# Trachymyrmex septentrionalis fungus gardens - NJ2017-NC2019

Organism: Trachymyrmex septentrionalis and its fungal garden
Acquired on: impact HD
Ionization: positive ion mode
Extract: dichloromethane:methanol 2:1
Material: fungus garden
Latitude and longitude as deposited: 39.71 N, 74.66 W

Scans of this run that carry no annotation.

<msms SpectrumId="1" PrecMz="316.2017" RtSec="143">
<mz>70.0342 81.0392 84.0504 95.0567 102.0634 103.0668 111.0175 115.0122 121.0395 123.0911 124.0925 125.0367 128.0816 135.0555 135.0930 138.0677 144.0766 147.0160 147.0572 149.0738 159.0919 161.0743 162.0345 173.1082 177.0679 181.0701 187.0873 191.0533 206.0680 316.2003</mz>
<intensity>231 902 505 756 10000 583 288 1278 227 2517 258 224 1329 312 264 298 227 292 285 254 278 254 261 322 363 342 254 326 254 2458</intensity>
</msms>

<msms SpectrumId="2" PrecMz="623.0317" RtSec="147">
<mz>125.9659 269.9242 287.9361 289.9321 291.9270 311.9359 329.9486 331.9447 333.9396 351.9525 353.9478 373.9563 393.9640 395.9605 413.9709 415.9660 455.9835 457.9811 475.9897 477.9855 540.0045 541.0077 558.0151 623.0319</mz>
<intensity>402 452 413 703 451 409 434 1236 487 922 397 458 2093 428 1468 1466 1790 649 2212 3955 9428 1109 3319 10000</intensity>
</msms>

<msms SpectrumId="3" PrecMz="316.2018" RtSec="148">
<mz>81.0388 84.0506 86.0647 95.0562 102.0630 103.0660 115.0112 123.0912 124.0948 128.0824 173.1081 179.0888 184.1487 316.2020</mz>
<intensity>843 616 275 263 10000 318 1055 3164 246 860 246 238 291 1333</intensity>
</msms>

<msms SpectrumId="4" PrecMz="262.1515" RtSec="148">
<mz>79.0228 81.0396 88.0101 91.0245 93.0398 95.0564 107.0575 109.0371 116.0443 117.0454 119.0598 120.0548 121.0752 123.0563 123.0906 125.0733 131.0607 138.1038 145.0778 147.0921 149.0736 152.1219 163.0900 166.1023 167.1044 173.0733 180.1176 182.1350 183.1363 184.1138 185.1166 202.1253 208.1154 209.0996 226.1271 227.1320</mz>
<intensity>368 754 616 377 1470 788 706 1008 604 501 906 1648 2281 344 468 567 531 3118 1005 329 1479 583 640 3899 555 589 368 2971 438 10000 1285 531 1617 423 1525 486</intensity>
</msms>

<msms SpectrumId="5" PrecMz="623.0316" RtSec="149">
<mz>269.9230 287.9359 289.9317 290.9148 329.9498 331.9450 333.9384 351.9510 353.9482 391.9671 393.9642 395.9602 411.9748 413.9715 415.9647 455.9838 457.9813 475.9897 477.9857 478.9855 540.0042 541.0072 558.0149 623.0319</mz>
<intensity>534 398 775 504 476 997 392 734 448 393 2520 370 438 1572 1235 2101 664 2056 3912 424 9802 964 3392 10000</intensity>
</msms>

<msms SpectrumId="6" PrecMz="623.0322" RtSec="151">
<mz>269.9245 287.9360 289.9326 290.9167 291.9264 331.9437 351.9522 353.9479 373.9560 393.9635 395.9607 413.9715 415.9674 455.9823 457.9805 475.9890 477.9852 478.9855 540.0041 541.0068 558.0152 623.0316</mz>
<intensity>392 435 720 437 454 1045 838 417 385 2391 377 1262 1100 1752 565 2028 3637 361 9099 1102 3353 10000</intensity>
</msms>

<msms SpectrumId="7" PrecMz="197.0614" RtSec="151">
<mz>79.0230 81.0389 91.0248 93.0405 95.0563 105.0197 105.0421 107.0560 109.0389 123.0535 124.0593 135.0313 151.0535 152.0310 170.0372 179.0419</mz>
<intensity>3115 2662 5939 4059 3571 2370 6462 3279 3148 4253 2175 3440 5325 3538 3181 10000</intensity>
</msms>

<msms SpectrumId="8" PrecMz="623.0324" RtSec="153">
<mz>289.9322 290.9157 331.9450 351.9521 393.9637 413.9702 415.9662 455.9840 457.9792 475.9897 477.9861 540.0039 541.0055 558.0145 623.0317</mz>
<intensity>413 358 973 514 1808 1006 1213 1413 515 1778 3034 8066 762 2547 10000</intensity>
</msms>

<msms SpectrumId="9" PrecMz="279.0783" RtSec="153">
<mz>65.0047 84.9979 92.0203 93.0276 95.0309 108.0170 109.0192 110.0336 122.0453 123.0526 124.0616 125.0646 148.0530 155.9898 156.9908 186.0139 187.0159 204.0258 205.0289 206.0234 213.0964 279.0777</mz>
<intensity>223 333 2355 388 465 6094 319 205 1121 434 10000 698 379 4578 328 3489 257 6621 541 213 2542 1628</intensity>
</msms>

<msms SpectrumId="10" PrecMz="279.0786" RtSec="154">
<mz>92.0201 93.0250 95.0318 107.0331 108.0170 109.0202 110.0327 122.0460 123.0535 124.0613 125.0644 148.0527 155.9892 156.9923 186.0140 187.0161 204.0256 205.0273 206.0234 213.0966 214.0988 279.0784</mz>
<intensity>2450 244 476 240 6250 312 407 907 278 10000 583 223 4619 361 2739 224 5688 379 245 2195 299 1093</intensity>
</msms>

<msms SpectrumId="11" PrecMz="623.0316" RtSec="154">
<mz>289.9314 290.9165 331.9441 351.9521 353.9466 373.9565 393.9644 413.9715 415.9662 455.9831 457.9778 475.9908 477.9863 540.0044 541.0071 558.0156 623.0320</mz>
<intensity>514 375 1078 877 408 383 2087 1154 1312 1640 614 1924 3554 8967 1176 2875 10000</intensity>
</msms>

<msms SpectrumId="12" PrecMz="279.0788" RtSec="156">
<mz>92.0199 93.0247 95.0309 107.0325 108.0170 109.0211 110.0333 122.0453 123.0529 124.0615 125.0642 148.0528 155.9896 156.9915 186.0139 204.0260 205.0282 206.0239 213.0966 214.0985 279.0786</mz>
<intensity>2732 329 468 277 6279 323 226 911 504 10000 645 280 4536 247 2683 5137 412 252 2015 204 1142</intensity>
</msms>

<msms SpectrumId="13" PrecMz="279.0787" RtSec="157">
<mz>65.0054 92.0199 93.0253 95.0308 107.0330 108.0167 109.0205 110.0326 122.0459 123.0517 124.0616 125.0462 125.0643 155.9891 156.9923 157.9860 186.0136 187.0167 204.0258 205.0287 213.0966 214.0985 279.0790</mz>
<intensity>216 2981 361 588 294 6123 369 329 755 377 10000 293 697 4204 232 211 2585 248 5049 250 1971 273 1064</intensity>
</msms>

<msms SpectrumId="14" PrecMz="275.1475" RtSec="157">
<mz>67.0214 69.9955 83.0545 85.0080 91.0241 92.0205 93.0404 95.0563 105.0426 108.0171 109.0742 111.0534 117.0417 119.0598 121.0396 121.0741 123.0549 124.0612 136.0882 137.0351 137.0725 139.0513 141.0680 146.0730 147.0575 154.1005 155.1040 155.9890 157.0633 162.0696 164.0863 165.0700 182.0981 200.1096 204.0265 275.1460</mz>
<intensity>1227 1718 7686 7754 5508 1659 4688 5430 2859 3347 2395 3064 1394 6807 1881 1220 2397 5098 3752 2162 6733 3774 1439 1439 4424 10000 1260 1426 3357 1573 6870 5869 8188 2323 2333 4409</intensity>
</msms>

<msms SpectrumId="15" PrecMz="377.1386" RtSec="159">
<mz>85.0327 86.0663 98.0311 99.0152 112.0522 120.0553 133.0399 136.0393 137.0360 140.0479 145.0794 146.0987 147.0959 149.0746 154.0325 159.0623 160.0020 163.0881 172.0658 172.1120 173.0733 185.0501 198.0466 200.0651 200.1124 204.1078 211.0827 216.0606 217.0668 225.0608 243.0729 244.0740 255.1194 359.1250 375.1205 377.1427</mz>
<intensity>406 783 530 516 583 1614 478 415 659 382 564 458 458 673 415 535 382 392 950 382 697 363 363 1279 482 458 387 1246 368 387 10000 1519 396 831 415 3347</intensity>
</msms>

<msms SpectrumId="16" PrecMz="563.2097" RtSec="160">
<mz>116.0434 173.0733 249.1024 263.0786 275.1479 276.1545 279.1112 281.1224 283.1003 291.1077 292.1136 293.0878 293.1246 293.1629 294.0928 295.1015 295.1395 297.0826 297.1216 305.0889 307.1049 307.1429 309.1313 321.1201 335.1388 339.1303 561.1871</mz>
<intensity>237 211 239 236 1266 305 536 600 241 2034 394 10000 569 242 1537 1096 565 206 246 249 372 232 231 214 466 239 262</intensity>
</msms>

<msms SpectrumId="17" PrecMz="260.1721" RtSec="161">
<mz>84.9980 85.9996 93.0391 97.0355 105.0415 109.0384 111.0531 119.0597 123.0538 130.0403 131.0587 135.0562 137.0338 139.0518 141.0338 144.0770 146.0350 147.0586 154.1006 156.0238 157.0633 158.0374 161.0724 162.0328 163.0522 163.0905 165.0698 173.0529 174.0333 179.0874 181.0669 187.0562 199.0798 201.0937 214.0681 260.1703</mz>
<intensity>10000 480 305 321 504 477 421 494 345 636 311 703 315 401 374 467 480 613 325 391 325 693 391 895 321 345 388 504 544 441 523 302 295 1339 417 1243</intensity>
</msms>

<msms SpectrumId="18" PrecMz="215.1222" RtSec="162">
<mz>67.0205 69.9946 70.9801 71.0162 79.0216 81.0013 81.0382 84.0111 84.9279 85.0080 91.0264 93.0410 95.0205 95.0563 98.0325 99.0166 105.0404 107.0575 109.0386 109.0746 112.0487 126.1029 130.0409 137.0731 138.0681 140.0228 140.0856 154.1012 155.0850 156.0902 167.0413 168.0806 185.0514 215.1223</mz>
<intensity>636 326 1801 287 488 504 731 321 240 925 455 795 430 3022 754 881 471 395 298 1382 213 703 254 418 723 206 208 1459 10000 583 400 261 391 1859</intensity>
</msms>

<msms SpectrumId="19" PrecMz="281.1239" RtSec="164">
<mz>79.0235 86.0655 91.0241 93.0396 96.9985 97.0362 105.0410 107.0593 108.0161 119.0587 120.0545 121.0404 123.0559 124.0603 129.0440 131.0604 132.0630 133.0750 137.0347 139.0514 143.0600 145.0764 147.0948 149.0022 150.0338 152.0325 155.9894 157.0802 173.1136 175.0557 177.0726 187.0913 213.0943 221.0715 279.1078 281.1234</mz>
<intensity>993 2002 762 898 802 675 1938 842 2136 739 1780 865 715 1311 1041 1271 691 1009 1041 754 1231 1064 1191 881 683 1223 1001 683 699 699 786 691 778 778 1454 10000</intensity>
</msms>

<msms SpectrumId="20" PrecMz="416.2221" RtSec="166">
<mz>81.0379 84.0512 86.0664 99.0154 102.0630 111.0536 115.0117 123.0553 123.0908 124.0967 128.0803 131.0598 137.0703 144.0430 144.0757 145.0254 158.0941 159.0428 159.0956 160.0457 161.0712 162.0521 173.1099 176.0756 185.1092 201.1071 202.0898 203.0936 207.0943 216.1062 217.1087 228.1064 242.1255 414.2113 414.2498 416.2195</mz>
<intensity>1021 490 396 460 1088 413 907 373 2651 356 447 390 390 359 709 1569 645 3994 511 598 373 359 998 383 427 430 7393 511 400 10000 988 403 531 578 359 2136</intensity>
</msms>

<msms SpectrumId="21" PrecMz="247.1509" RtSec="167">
<mz>71.0162 72.0135 79.0207 81.0386 83.0178 85.0085 91.0236 93.0414 95.0202 95.0557 105.0430 107.0582 109.0372 119.0614 121.0753 123.0569 124.0592 131.0611 133.0763 137.0749 140.0833 147.0519 149.0385 154.1013 157.0801 158.0954 163.0895 168.1181 169.1202 170.0031 175.0904 186.1299 187.1323 189.0036 209.1121 230.0286</mz>
<intensity>756 1373 1304 1381 957 2191 1283 1449 1290 2074 1401 1317 1193 1317 1727 1505 804 1179 1907 1033 1075 1033 839 2393 1761 1207 1248 10000 1720 3530 825 2336 798 895 1116 1436</intensity>
</msms>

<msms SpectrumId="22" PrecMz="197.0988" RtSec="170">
<mz>79.0225 81.0384 91.0246 92.0313 93.0406 95.0219 95.0557 104.0255 105.0418 106.0460 107.0578 109.0374 109.0738 115.0270 117.0435 118.0505 119.0264 119.0572 121.0377 123.0176 123.0539 123.0907 129.0419 131.0601 133.0771 134.0800 135.0563 135.0936 137.0344 146.0499 151.0889 160.0195 161.0745 178.0301 179.0862 197.0964</mz>
<intensity>1028 608 5986 406 3032 1094 740 594 8818 646 5190 900 1104 670 886 820 830 1080 674 429 604 481 448 2852 10000 500 679 1382 948 787 665 504 2489 523 2773 495</intensity>
</msms>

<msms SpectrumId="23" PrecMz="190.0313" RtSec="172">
<mz>89.0086 92.0202 116.0232 117.0267 128.0242 132.0201 144.0213 145.0255 172.0188 173.0229 190.0310</mz>
<intensity>889 210 5542 381 1628 636 5854 358 10000 842 7197</intensity>
</msms>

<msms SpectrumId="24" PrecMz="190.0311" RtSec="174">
<mz>89.0084 116.0234 117.0260 128.0247 132.0215 144.0215 145.0254 162.0343 172.0189 173.0221 190.0311</mz>
<intensity>813 4829 409 1589 357 5698 452 264 10000 837 6655</intensity>
</msms>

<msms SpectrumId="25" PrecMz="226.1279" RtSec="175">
<mz>79.0226 81.0385 82.0338 91.0238 93.0276 93.0405 95.0560 96.0147 98.0342 105.0422 106.0377 109.0241 110.0308 110.0717 117.0432 119.0592 120.0594 123.0556 124.0509 125.0568 128.0367 131.0626 137.0714 138.1033 147.0411 148.0890 149.0747 162.1073 164.0861 166.1025 180.1191 184.1142 190.1014 208.1157 209.1192 226.1285</mz>
<intensity>363 462 490 661 576 401 757 586 685 1107 726 308 312 329 302 486 353 963 380 363 332 414 336 1661 315 1254 353 2238 514 4263 716 850 1271 10000 737 353</intensity>
</msms>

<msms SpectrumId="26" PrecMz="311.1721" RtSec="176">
<mz>93.0398 95.0185 97.0347 105.0416 107.0577 120.0546 121.0395 131.0617 133.0768 135.0569 137.0391 143.0611 145.0773 147.0586 147.0944 151.0546 157.0779 159.0941 161.0415 161.0780 173.0778 175.0916 179.0524 191.0627 201.0725 203.0897 207.1026 231.1235 246.0984 249.1321 252.1835 253.1854 293.1220 309.1211 309.1581 311.1713</mz>
<intensity>707 897 885 1328 787 2847 861 762 829 1494 1875 848 934 707 897 1045 916 1537 713 725 657 621 639 596 823 781 621 725 934 1525 1444 645 639 1014 2612 10000</intensity>
</msms>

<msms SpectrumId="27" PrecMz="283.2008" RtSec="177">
<mz>70.0319 71.0356 79.0235 91.0242 93.0395 95.0184 105.0422 107.0216 107.0590 109.0356 109.0725 112.0604 113.0646 115.0260 119.0609 133.0409 133.0757 135.0572 135.0925 137.0370 139.0866 143.0652 145.0769 146.0377 147.0570 149.0740 157.0828 159.0568 161.0747 163.0929 171.0966 173.1121 177.0269 189.1079 205.1053 281.1211</mz>
<intensity>10000 370 548 497 441 451 804 406 974 406 471 2356 386 451 516 370 487 354 435 581 448 363 789 1752 509 483 432 425 762 406 493 415 386 347 350 497</intensity>
</msms>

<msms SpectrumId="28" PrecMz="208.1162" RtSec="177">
<mz>77.0071 79.0224 91.0240 93.0409 103.0260 105.0417 119.0582 121.0392 122.0427 123.0484 128.0370 138.0669 149.0720</mz>
<intensity>577 228 2271 1986 3342 1597 382 10000 429 242 295 245 275</intensity>
</msms>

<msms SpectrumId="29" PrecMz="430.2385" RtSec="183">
<mz>81.0387 84.0504 99.0157 102.0629 115.0125 123.0914 159.0440 160.0480 176.0721 216.1063 217.1101 242.1247 430.2375</mz>
<intensity>432 281 715 577 1389 1685 3789 363 316 10000 1095 637 1005</intensity>
</msms>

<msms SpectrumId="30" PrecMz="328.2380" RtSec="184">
<mz>81.0384 93.0409 95.0570 99.0151 107.0586 109.0371 112.0850 119.0594 121.0753 125.0340 127.0146 137.0357 138.0390 139.0881 140.0838 149.0732 153.1049 167.0506 167.0854 184.1138 187.0927 205.1061 215.0894 233.1019 234.1057 250.1632 250.2052 251.1141 252.1814 253.1864 268.1772 268.2144 270.1938 292.2153 310.2263 328.2387</mz>
<intensity>480 433 467 326 970 1044 366 458 842 1462 823 10000 679 330 360 1852 337 338 3208 447 981 789 617 6104 655 354 410 2057 2639 547 359 1526 3174 853 663 668</intensity>
</msms>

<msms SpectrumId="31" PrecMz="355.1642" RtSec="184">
<mz>95.0168 99.0163 109.0359 121.0391 133.0759 135.0564 135.0908 143.0611 145.0749 147.0924 149.0731 151.0516 157.0803 159.0978 162.0750 163.0548 163.0913 166.0267 167.0520 171.0970 173.1096 174.0789 175.0515 177.0709 179.0514 181.0712 191.0881 197.1107 203.1210 212.0753 225.1120 289.1819 319.1176 353.1857 353.2332 355.1646</mz>
<intensity>774 1272 980 1146 1019 829 774 1098 679 1272 1691 1058 1675 1556 766 1627 695 829 719 1193 782 711 790 940 711 695 1003 892 972 679 798 671 679 3032 719 10000</intensity>
</msms>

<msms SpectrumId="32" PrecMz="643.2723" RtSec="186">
<mz>207.0819 208.0854 333.1215 334.1245 335.1304</mz>
<intensity>6572 840 10000 1923 397</intensity>
</msms>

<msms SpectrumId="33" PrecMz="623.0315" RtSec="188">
<mz>269.9223 289.9305 290.9145 291.9274 331.9447 333.1212 333.9393 351.9515 353.9453 373.9564 393.9641 395.9618 413.9691 415.9666 455.9829 457.9791 475.9895 477.9857 540.0040 541.0072 558.0151 623.0321</mz>
<intensity>360 560 436 412 1079 517 367 626 418 391 1973 384 990 1146 1295 530 1683 3020 9085 902 2804 10000</intensity>
</msms>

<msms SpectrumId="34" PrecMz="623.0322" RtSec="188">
<mz>269.9240 289.9322 290.9161 311.9376 329.9493 331.9453 351.9523 353.9477 373.9562 393.9644 395.9602 413.9722 415.9677 455.9833 457.9794 475.9901 477.9860 478.9820 540.0041 541.0065 558.0159 623.0322</mz>
<intensity>545 734 505 393 403 1242 774 452 400 2216 410 1401 1141 2025 600 2219 3587 393 9189 1083 3205 10000</intensity>
</msms>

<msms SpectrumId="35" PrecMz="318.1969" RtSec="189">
<mz>86.0657 95.0568 105.0398 107.0226 107.0583 119.0590 121.0799 123.0534 131.0627 135.0554 137.0733 143.0612 145.0787 147.0928 149.0734 157.0777 159.0583 171.0579 173.1127 175.0895 198.1113 199.0905 199.1192 202.1050 209.1153 211.0924 213.1074 224.0659 254.1845 255.0665 300.1851 301.1318 301.1880 301.9977 302.1904 318.1967</mz>
<intensity>208 408 468 373 357 373 302 260 277 251 208 257 424 251 226 224 211 213 273 344 308 293 439 211 228 286 228 235 315 246 10000 220 2357 676 537 1060</intensity>
</msms>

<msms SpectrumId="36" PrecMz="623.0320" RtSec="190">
<mz>289.9309 331.9455 351.9511 353.9467 373.9573 393.9645 413.9697 415.9673 455.9835 457.9806 475.9907 477.9861 540.0046 541.0073 558.0147 623.0325</mz>
<intensity>565 870 655 374 379 1921 1119 1041 1422 438 1639 2970 8587 893 2752 10000</intensity>
</msms>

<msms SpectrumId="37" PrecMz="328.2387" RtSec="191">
<mz>86.0659 93.0411 95.0566 105.0412 107.0580 109.0726 112.0862 121.0751 123.0546 128.1186 130.0984 137.0364 140.0833 153.1054 154.1006 156.0777 158.0957 159.0598 166.1010 182.1344 184.1134 205.1050 208.1155 233.1008 234.1685 250.2019 251.1203 252.1820 253.1866 268.2137 269.2171 270.1934 271.1972 292.2148 310.2259 328.2388</mz>
<intensity>1169 750 2554 722 825 773 1245 828 1171 817 1940 668 2396 1649 1044 676 2759 1266 857 996 2245 1059 1120 895 680 2352 767 9194 1127 5552 1234 10000 1810 3943 4480 2544</intensity>
</msms>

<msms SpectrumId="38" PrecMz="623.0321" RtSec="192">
<mz>269.9247 289.9314 291.9268 331.9444 351.9518 353.9475 373.9569 393.9642 395.9616 413.9700 415.9673 455.9827 457.9801 475.9896 477.9853 478.9870 540.0040 541.0074 558.0154 623.0318</mz>
<intensity>374 626 412 842 762 439 409 1774 402 1079 1214 1643 482 2057 3185 426 9146 1004 2900 10000</intensity>
</msms>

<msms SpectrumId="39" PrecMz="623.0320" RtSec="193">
<mz>269.9246 289.9308 331.9454 333.9409 351.9522 353.9468 373.9556 393.9641 413.9721 415.9674 455.9826 457.9784 475.9907 477.9860 478.9815 540.0044 541.0072 558.0146 623.0320</mz>
<intensity>420 574 920 371 617 511 410 1993 1215 1206 1887 547 2037 3212 415 8531 958 2775 10000</intensity>
</msms>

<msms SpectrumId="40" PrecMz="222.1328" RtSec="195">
<mz>91.0246 93.0403 103.0261 121.0388 122.0420</mz>
<intensity>1130 1136 2186 10000 618</intensity>
</msms>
